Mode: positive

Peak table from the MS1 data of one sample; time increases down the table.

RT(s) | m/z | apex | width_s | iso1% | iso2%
964 | 482.462 | 5.4e1 | 4 | - | -
964 | 530.456 | 3.0e1 | 7 | - | -
964 | 471.321 | 1.8e1 | 4 | - | -
964 | 634.864 | 1.8e1 | 5 | - | -
964 | 452.398 | 1.7e1 | 4 | - | -
964 | 306.896 | 1.6e1 | 3 | - | -
965 | 614.549 | 6.2e1 | 16 | - | -
965 | 649.622 | 5.5e1 | 19 | - | -
965 | 661.626 | 4.5e1 | 6 | - | -
965 | 472.477 | 2.3e1 | 12 | - | -
965 | 101.502 | 1.4e1 | 5 | - | -
965 | 595.584 | 6.5e1 | 4 | - | -
965 | 407.322 | 3.1e1 | 9 | - | -
965 | 748.717 | 2.7e1 | 5 | - | -
965 | 566.881 | 2.4e1 | 6 | - | -
965 | 466.411 | 2.4e1 | 3 | - | -
965 | 481.462 | 1.3e1 | 5 | - | -
966 | 603.551 | 6.8e1 | 7 | - | -
966 | 672.625 | 6.2e1 | 14 | - | -
966 | 546.477 | 5.5e1 | 5 | - | -
966 | 651.630 | 5.0e1 | 11 | - | -
966 | 734.728 | 3.7e1 | 4 | - | -
966 | 383.285 | 3.3e1 | 5 | - | -
966 | 521.466 | 2.8e1 | 6 | - | -
966 | 605.564 | 6.8e1 | 5 | - | -
966 | 546.495 | 5.8e1 | 5 | - | -
966 | 535.489 | 5.0e1 | 8 | - | -
966 | 482.454 | 4.4e1 | 4 | - | -
966 | 716.683 | 4.1e1 | 10 | - | -
966 | 677.668 | 3.7e1 | 11 | - | -
966 | 587.518 | 3.7e1 | 13 | - | -
966 | 732.699 | 3.6e1 | 3 | - | -
966 | 223.980 | 2.3e1 | 3 | - | -
966 | 362.916 | 2.2e1 | 3 | - | -
966 | 352.789 | 1.3e1 | 4 | - | -
967 | 579.550 | 7.2e1 | 5 | - | -
967 | 702.663 | 4.5e1 | 6 | 68 | -
967 | 480.435 | 3.9e1 | 5 | - | -
967 | 500.517 | 2.6e1 | 5 | - | -
967 | 513.501 | 2.5e1 | 5 | - | -
967 | 766.724 | 1.8e1 | 4 | - | -
967 | 510.483 | 7.4e1 | 6 | - | -
967 | 652.640 | 7.2e1 | 8 | - | -
967 | 506.457 | 5.0e1 | 16 | - | -
967 | 718.695 | 3.7e1 | 11 | - | -
967 | 671.616 | 2.9e1 | 6 | - | -
967 | 714.669 | 2.8e1 | 6 | - | -
967 | 113.008 | 2.0e1 | 6 | - | -
967 | 784.735 | 1.4e1 | 5 | - | -
967 | 171.148 | 1.2e1 | 9 | - | -
968 | 600.533 | 6.2e1 | 5 | - | -
968 | 688.644 | 5.6e1 | 7 | - | -
968 | 532.473 | 5.0e1 | 14 | - | -
968 | 583.583 | 4.9e1 | 6 | - | -
968 | 629.552 | 4.6e1 | 5 | - | -
968 | 533.472 | 3.0e1 | 5 | - | -
968 | 520.471 | 6.1e1 | 22 | - | -
968 | 631.578 | 5.4e1 | 5 | - | -
968 | 527.519 | 3.7e1 | 3 | - | -
968 | 140.993 | 3.6e1 | 6 | - | -
968 | 752.702 | 1.8e1 | 7 | - | -
968 | 464.401 | 1.6e1 | 5 | - | -
968 | 772.751 | 1.6e1 | 5 | - | -
969 | 595.575 | 7.0e1 | 5 | - | -
969 | 678.666 | 6.1e1 | 24 | - | -
969 | 690.675 | 5.2e1 | 5 | - | -
969 | 558.486 | 4.3e1 | 4 | - | -
969 | 443.319 | 2.4e1 | 4 | - | -
969 | 738.653 | 1.8e1 | 5 | - | -
969 | 534.488 | 7.6e1 | 20 | - | -
969 | 546.490 | 5.6e1 | 17 | - | -
969 | 623.615 | 5.5e1 | 6 | - | -
969 | 561.500 | 5.2e1 | 5 | - | -
969 | 625.630 | 3.4e1 | 4 | - | -
970 | 633.589 | 5.9e1 | 17 | - | -
970 | 704.676 | 4.2e1 | 9 | - | -
970 | 700.656 | 4.2e1 | 13 | - | -
970 | 679.681 | 3.1e1 | 7 | - | -
970 | 715.682 | 2.2e1 | 5 | - | -
970 | 497.482 | 2.2e1 | 3 | - | -
970 | 157.079 | 1.3e1 | 4 | - | -
970 | 338.333 | 5.3e1 | 21 | - | -
970 | 362.915 | 3.8e1 | 14 | - | -
970 | 726.679 | 2.9e1 | 4 | - | -
970 | 493.445 | 1.9e1 | 3 | - | -
970 | 466.435 | 1.8e1 | 3 | - | -
970 | 449.361 | 1.6e1 | 3 | - | -
971 | 656.596 | 6.0e1 | 8 | - | -
971 | 589.530 | 5.3e1 | 8 | - | -
971 | 555.546 | 5.3e1 | 7 | - | -
971 | 670.612 | 4.2e1 | 6 | - | -
971 | 693.686 | 2.9e1 | 4 | - | -
971 | 733.709 | 2.4e1 | 5 | - | -
971 | 490.419 | 1.6e1 | 5 | - | -
971 | 508.474 | 7.0e1 | 30 | - | -
971 | 635.606 | 6.6e1 | 31 | - | -
971 | 615.547 | 4.8e1 | 5 | - | -
971 | 659.599 | 4.4e1 | 2 | - | -
971 | 544.463 | 2.4e1 | 3 | - | -
971 | 504.443 | 2.3e1 | 6 | - | -
